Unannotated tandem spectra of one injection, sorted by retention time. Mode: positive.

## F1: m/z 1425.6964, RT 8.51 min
723.276 (64%) 724.255 (100%) 725.256 (62%)

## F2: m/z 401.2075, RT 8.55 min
188.950 (36%) 241.003 (6%) 245.014 (100%) 301.025 (4%) 345.057 (6%)

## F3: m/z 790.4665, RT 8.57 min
701.320 (11%) 702.322 (48%) 703.295 (100%)

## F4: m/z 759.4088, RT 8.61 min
189.030 (3%) 241.063 (10%) 245.093 (15%) 301.157 (3%) 371.196 (3%) 401.208 (100%) 701.356 (13%)

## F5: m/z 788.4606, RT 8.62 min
102.988 (3%) 169.888 (2%) 239.779 (3%) 241.062 (10%) 241.786 (3%) 245.094 (20%) 401.209 (100%) 545.917 (3%) 566.786 (3%) 581.051 (3%) 651.498 (3%) 672.428 (3%) 701.353 (12%) 778.524 (2%)

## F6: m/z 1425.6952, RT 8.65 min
723.302 (62%) 724.309 (100%) 725.292 (58%)

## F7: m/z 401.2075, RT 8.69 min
188.954 (33%) 241.011 (6%) 245.018 (100%) 301.078 (4%) 345.079 (6%)

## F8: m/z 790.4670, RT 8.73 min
669.287 (2%) 701.390 (20%) 702.375 (36%) 703.326 (100%) 732.447 (4%) 773.595 (3%)

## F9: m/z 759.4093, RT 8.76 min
94.863 (2%) 137.948 (2%) 138.867 (2%) 142.968 (2%) 189.031 (2%) 205.072 (2%) 241.063 (9%) 245.094 (18%) 316.767 (2%) 352.050 (2%) 371.203 (3%) 401.209 (100%) 431.665 (2%) 449.983 (2%) 456.420 (2%) 701.356 (13%) 702.373 (2%)

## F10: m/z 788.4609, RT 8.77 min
113.153 (4%) 139.961 (4%) 180.997 (4%) 188.844 (5%) 192.875 (4%) 241.063 (11%) 243.139 (5%) 245.094 (16%) 254.137 (4%) 329.388 (4%) 355.398 (4%) 393.751 (5%) 401.209 (100%) 412.385 (4%) 500.548 (5%) 576.528 (4%) 623.293 (4%) 682.484 (4%) 701.353 (10%) 702.385 (4%) 763.918 (4%)

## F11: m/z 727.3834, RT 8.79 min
450.281 (2%) 454.152 (2%) 470.859 (8%) 613.383 (3%) 667.631 (3%) 669.262 (100%) 679.521 (2%)

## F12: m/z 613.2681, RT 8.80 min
181.026 (7%) 189.031 (5%) 227.047 (6%) 239.047 (2%) 245.094 (9%) 257.057 (3%) 283.109 (14%) 297.125 (3%) 313.120 (100%) 327.136 (3%) 369.183 (29%) 501.145 (8%) 557.207 (83%) 613.269 (41%)

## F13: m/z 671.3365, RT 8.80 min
181.026 (18%) 182.030 (5%) 183.030 (2%) 189.031 (2%) 227.047 (2%) 245.094 (6%) 246.097 (4%) 283.109 (8%) 284.113 (7%) 285.115 (2%) 313.120 (16%) 314.124 (18%) 315.125 (9%) 340.176 (2%) 369.183 (43%) 370.186 (65%) 371.188 (43%) 384.202 (2%) 502.147 (3%) 503.151 (3%) 557.208 (6%) 558.210 (33%) 559.212 (42%) 613.266 (5%) 614.273 (49%) 615.275 (100%) 671.339 (59%)

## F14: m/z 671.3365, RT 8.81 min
369.170 (5%) 370.142 (6%) 558.161 (7%) 559.157 (3%) 613.607 (25%) 614.301 (100%) 615.116 (39%)

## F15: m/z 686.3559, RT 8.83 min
301.283 (2%) 345.401 (3%) 654.604 (2%) 668.689 (13%) 669.380 (100%) 670.687 (2%)

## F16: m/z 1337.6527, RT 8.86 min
313.140 (2%) 369.158 (3%) 557.186 (12%) 613.227 (45%) 669.288 (100%)

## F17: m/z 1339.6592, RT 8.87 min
313.052 (3%) 369.168 (4%) 370.152 (2%) 557.133 (11%) 558.119 (14%) 559.124 (5%) 613.165 (36%) 614.177 (45%) 615.213 (22%) 669.254 (60%) 670.251 (100%) 671.277 (50%)

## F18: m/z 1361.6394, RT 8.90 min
691.223 (64%) 692.227 (100%) 693.218 (65%)

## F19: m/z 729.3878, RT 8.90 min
164.077 (2%) 544.282 (2%) 614.232 (22%) 637.123 (2%) 669.260 (10%) 670.314 (100%) 671.253 (13%) 699.276 (6%)

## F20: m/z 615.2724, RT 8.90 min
175.015 (3%) 181.026 (16%) 182.029 (4%) 189.031 (7%) 190.034 (2%) 227.047 (4%) 228.050 (3%) 245.094 (8%) 246.097 (5%) 247.099 (2%) 283.109 (11%) 284.113 (12%) 285.115 (5%) 297.125 (2%) 298.129 (2%) 313.120 (63%) 314.123 (79%) 315.125 (40%) 327.136 (3%) 328.138 (2%) 369.182 (22%) 370.186 (39%) 371.188 (22%) 502.148 (7%) 503.150 (8%) 557.207 (6%) 558.210 (61%) 559.212 (100%) 615.275 (60%)

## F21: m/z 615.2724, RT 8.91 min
313.133 (4%) 314.134 (5%) 369.167 (5%) 370.184 (8%) 371.179 (3%) 557.266 (14%) 558.252 (100%) 559.170 (89%)

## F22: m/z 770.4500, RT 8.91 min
291.266 (4%) 308.177 (5%) 311.286 (5%) 321.063 (6%) 341.183 (7%) 368.414 (3%) 388.299 (4%) 404.080 (4%) 454.339 (4%) 482.261 (4%) 499.422 (3%) 537.525 (5%) 564.429 (12%) 597.386 (6%) 599.107 (6%) 613.242 (20%) 625.199 (4%) 652.701 (4%) 655.183 (3%) 669.388 (100%) 677.185 (4%) 680.146 (3%) 682.216 (4%) 689.288 (6%) 690.431 (4%) 696.469 (3%) 702.209 (10%) 707.183 (20%) 709.225 (3%) 710.371 (10%) 713.461 (4%) 748.888 (8%) 751.565 (9%) 752.539 (12%) 753.250 (12%) 759.024 (4%)

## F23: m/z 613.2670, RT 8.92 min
181.026 (7%) 189.031 (5%) 227.047 (5%) 239.046 (2%) 245.094 (9%) 257.057 (2%) 283.109 (13%) 297.125 (3%) 313.120 (100%) 327.136 (3%) 369.182 (30%) 383.199 (2%) 501.144 (9%) 557.206 (84%) 613.268 (38%)

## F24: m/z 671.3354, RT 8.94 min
181.026 (18%) 182.029 (5%) 183.030 (2%) 189.031 (3%) 245.094 (6%) 246.097 (3%) 283.109 (6%) 284.113 (6%) 285.115 (2%) 313.120 (16%) 314.124 (18%) 315.126 (9%) 340.176 (2%) 369.183 (43%) 370.186 (67%) 371.188 (44%) 502.149 (2%) 503.151 (3%) 557.203 (7%) 558.210 (30%) 559.212 (43%) 613.268 (4%) 614.272 (45%) 615.275 (100%) 671.338 (64%)

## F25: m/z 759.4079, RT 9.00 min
93.011 (3%) 96.920 (3%) 127.015 (5%) 142.847 (3%) 178.072 (3%) 219.261 (3%) 227.067 (22%) 241.061 (12%) 245.094 (16%) 273.853 (3%) 294.871 (3%) 301.155 (4%) 347.104 (3%) 401.209 (100%) 439.383 (3%) 465.782 (4%) 535.777 (3%) 575.352 (19%) 613.261 (3%) 614.260 (4%) 655.646 (3%) 701.363 (17%)

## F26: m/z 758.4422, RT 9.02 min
281.164 (16%) 367.320 (6%) 408.277 (8%) 421.028 (7%) 439.539 (6%) 459.326 (7%) 484.943 (4%) 503.176 (37%) 504.134 (4%) 553.482 (4%) 566.417 (4%) 606.416 (4%) 614.184 (6%) 615.282 (5%) 626.449 (12%) 627.571 (9%) 639.555 (6%) 669.438 (38%) 670.429 (36%) 671.422 (100%) 675.515 (4%) 676.397 (4%) 677.349 (5%) 691.404 (7%) 694.293 (4%) 695.002 (4%) 698.390 (4%) 700.235 (7%) 701.353 (35%) 720.291 (8%) 722.202 (6%) 731.770 (5%) 737.975 (8%) 741.482 (20%) 743.274 (7%) 749.823 (4%)

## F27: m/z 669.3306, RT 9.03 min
181.026 (18%) 189.031 (3%) 195.042 (8%) 227.047 (4%) 245.094 (8%) 283.109 (11%) 313.120 (30%) 339.172 (3%) 353.187 (2%) 369.182 (98%) 383.198 (4%) 501.144 (4%) 557.206 (56%) 613.268 (100%) 669.331 (44%)

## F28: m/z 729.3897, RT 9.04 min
259.864 (46%) 263.821 (46%) 309.113 (52%) 390.037 (35%) 604.818 (49%) 614.272 (93%) 615.271 (88%) 670.332 (100%) 671.335 (98%)

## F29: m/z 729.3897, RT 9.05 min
265.239 (2%) 283.208 (4%) 295.141 (2%) 371.191 (3%) 393.167 (2%) 395.175 (2%) 415.223 (2%) 427.249 (4%) 428.985 (7%) 447.223 (3%) 470.763 (2%) 483.319 (2%) 485.137 (3%) 543.314 (2%) 549.270 (2%) 614.229 (4%) 615.362 (2%) 643.264 (2%) 644.136 (8%) 645.071 (3%) 665.663 (3%) 669.493 (14%) 670.268 (49%) 671.289 (100%) 683.385 (2%) 684.381 (4%) 685.569 (2%) 699.406 (5%) 711.317 (11%) 711.989 (6%)

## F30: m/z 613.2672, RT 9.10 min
181.026 (9%) 184.073 (4%) 189.031 (5%) 195.042 (7%) 227.047 (5%) 239.047 (2%) 245.094 (9%) 257.057 (3%) 283.109 (14%) 297.125 (3%) 313.120 (100%) 327.136 (3%) 369.183 (37%) 383.198 (2%) 501.144 (7%) 557.206 (85%) 613.269 (45%)

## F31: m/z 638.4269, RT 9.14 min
337.024 (5%) 353.188 (4%) 354.192 (5%) 393.087 (9%) 394.090 (9%) 470.117 (3%) 525.180 (9%) 526.183 (30%) 581.240 (14%) 582.245 (100%)

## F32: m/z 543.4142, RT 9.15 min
104.107 (21%) 139.016 (3%) 198.089 (100%) 346.333 (11%) 543.416 (52%)

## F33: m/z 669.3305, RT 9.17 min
181.026 (17%) 189.031 (4%) 195.042 (3%) 227.047 (3%) 229.099 (6%) 245.094 (12%) 283.109 (12%) 313.120 (29%) 339.173 (3%) 353.188 (3%) 369.184 (100%) 383.198 (4%) 385.214 (14%) 501.145 (4%) 557.207 (55%) 613.269 (98%) 669.331 (45%)

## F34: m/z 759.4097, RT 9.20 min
156.888 (2%) 189.031 (4%) 241.062 (7%) 245.094 (18%) 285.200 (2%) 301.155 (3%) 371.196 (4%) 401.209 (100%) 609.944 (2%) 612.779 (2%) 645.289 (2%) 701.357 (11%)

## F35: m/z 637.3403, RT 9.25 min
165.031 (18%) 229.099 (3%) 239.083 (3%) 241.063 (9%) 297.125 (14%) 353.188 (100%) 393.087 (3%) 525.153 (4%) 525.222 (23%) 581.284 (85%) 637.342 (75%)

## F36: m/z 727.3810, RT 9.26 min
150.916 (3%) 156.097 (2%) 171.218 (2%) 174.083 (3%) 184.072 (4%) 199.854 (3%) 229.099 (24%) 245.093 (15%) 283.148 (3%) 285.161 (6%) 299.143 (3%) 301.156 (4%) 367.207 (2%) 369.218 (100%) 375.424 (3%) 385.214 (76%) 391.446 (2%) 497.490 (2%) 547.139 (2%) 557.209 (4%) 613.266 (23%) 669.376 (58%) 694.258 (2%)

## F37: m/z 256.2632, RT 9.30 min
57.005 (8%) 71.104 (9%) 97.112 (14%) 102.090 (100%) 113.018 (5%) 114.122 (20%) 123.035 (17%) 124.995 (15%) 127.938 (10%) 130.083 (54%) 137.049 (19%) 144.017 (29%) 151.098 (5%) 153.076 (16%) 158.146 (24%) 160.078 (7%) 164.960 (28%) 167.139 (6%) 169.017 (7%) 177.121 (17%) 180.120 (6%) 180.981 (6%) 182.101 (16%) 186.121 (24%) 194.975 (42%) 197.184 (9%) 199.106 (5%) 200.918 (12%) 210.112 (34%) 211.131 (12%) 213.152 (7%) 215.249 (8%) 220.076 (18%) 228.279 (7%) 238.105 (99%) 238.994 (76%)

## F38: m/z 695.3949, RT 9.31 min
219.158 (3%) 283.843 (3%) 303.123 (3%) 339.969 (3%) 353.187 (23%) 383.157 (3%) 515.363 (3%) 525.218 (7%) 553.594 (3%) 578.229 (3%) 581.279 (42%) 608.496 (3%) 637.342 (100%) 695.405 (5%)

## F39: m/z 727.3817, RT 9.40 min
99.004 (5%) 106.934 (5%) 131.142 (5%) 229.099 (16%) 233.206 (5%) 245.094 (17%) 285.163 (8%) 369.218 (100%) 385.214 (79%) 395.220 (5%) 466.400 (5%) 494.445 (5%) 557.196 (8%) 613.271 (37%) 669.376 (47%) 669.822 (6%)

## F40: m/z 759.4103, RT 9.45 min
189.031 (3%) 241.063 (10%) 245.094 (14%) 301.157 (4%) 357.140 (2%) 371.198 (3%) 401.209 (100%) 701.356 (14%)

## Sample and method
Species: Homo sapiens
Acquired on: LTQ Velos ETD
Material: cerebrospinal fluid
Clinical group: undiagnosed disease patient or family member
Method: lipidomics LC-MS/MS positive mode
Data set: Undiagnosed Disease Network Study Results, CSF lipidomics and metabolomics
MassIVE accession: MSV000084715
